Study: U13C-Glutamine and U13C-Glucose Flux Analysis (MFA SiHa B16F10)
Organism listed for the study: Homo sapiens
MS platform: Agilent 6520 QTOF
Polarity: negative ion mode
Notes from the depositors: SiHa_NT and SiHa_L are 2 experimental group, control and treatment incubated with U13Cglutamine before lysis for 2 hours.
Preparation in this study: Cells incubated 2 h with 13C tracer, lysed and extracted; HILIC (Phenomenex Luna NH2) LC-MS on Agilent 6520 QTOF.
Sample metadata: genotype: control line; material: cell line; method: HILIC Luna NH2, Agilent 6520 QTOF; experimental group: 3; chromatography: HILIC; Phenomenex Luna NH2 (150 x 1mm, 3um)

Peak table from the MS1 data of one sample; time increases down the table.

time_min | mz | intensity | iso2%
29.03 | 325.027 | 1.5e3 | -
29.03 | 846.592 | 1.2e3 | -
29.03 | 430.835 | 1.1e3 | -
29.03 | 150.936 | 1.1e3 | -
29.03 | 719.218 | 1.1e3 | -
29.05 | 768.553 | 3.3e3 | -
29.05 | 700.524 | 1.3e3 | -
29.07 | 818.581 | 1.2e3 | -
29.08 | 366.886 | 1.2e3 | -
29.12 | 138.938 | 1.3e3 | -
29.12 | 742.539 | 1.2e3 | -
29.12 | 134.971 | 1.2e3 | -
29.15 | 433.288 | 1.1e3 | -
29.17 | 194.933 | 2.8e3 | -
29.17 | 760.514 | 1.8e3 | -
29.17 | 465.144 | 1.6e3 | -
29.17 | 195.033 | 1.3e3 | -
29.17 | 517.090 | 1.2e3 | -
29.17 | 330.987 | 1.1e3 | -
29.17 | 168.963 | 1.0e3 | -
29.18 | 835.531 | 1.2e3 | -
29.18 | 866.566 | 1.1e3 | -
29.20 | 267.146 | 2.3e3 | -
29.20 | 714.540 | 1.4e3 | -
29.22 | 157.125 | 1.0e3 | -
29.23 | 861.549 | 3.7e3 | -
29.25 | 271.099 | 3.2e3 | -
29.28 | 864.560 | 3.0e3 | -
29.28 | 312.986 | 1.3e3 | -
29.28 | 888.563 | 1.3e3 | -
29.28 | 141.016 | 1.1e3 | -
29.33 | 325.025 | 1.5e3 | -
29.33 | 473.844 | 1.3e3 | -
29.35 | 210.925 | 3.5e3 | -
29.35 | 753.559 | 1.4e3 | -
29.35 | 254.905 | 1.1e3 | -
29.35 | 673.251 | 1.1e3 | -
29.37 | 176.927 | 1.1e3 | -
29.38 | 235.180 | 1.7e3 | -
29.40 | 270.882 | 1.6e3 | -
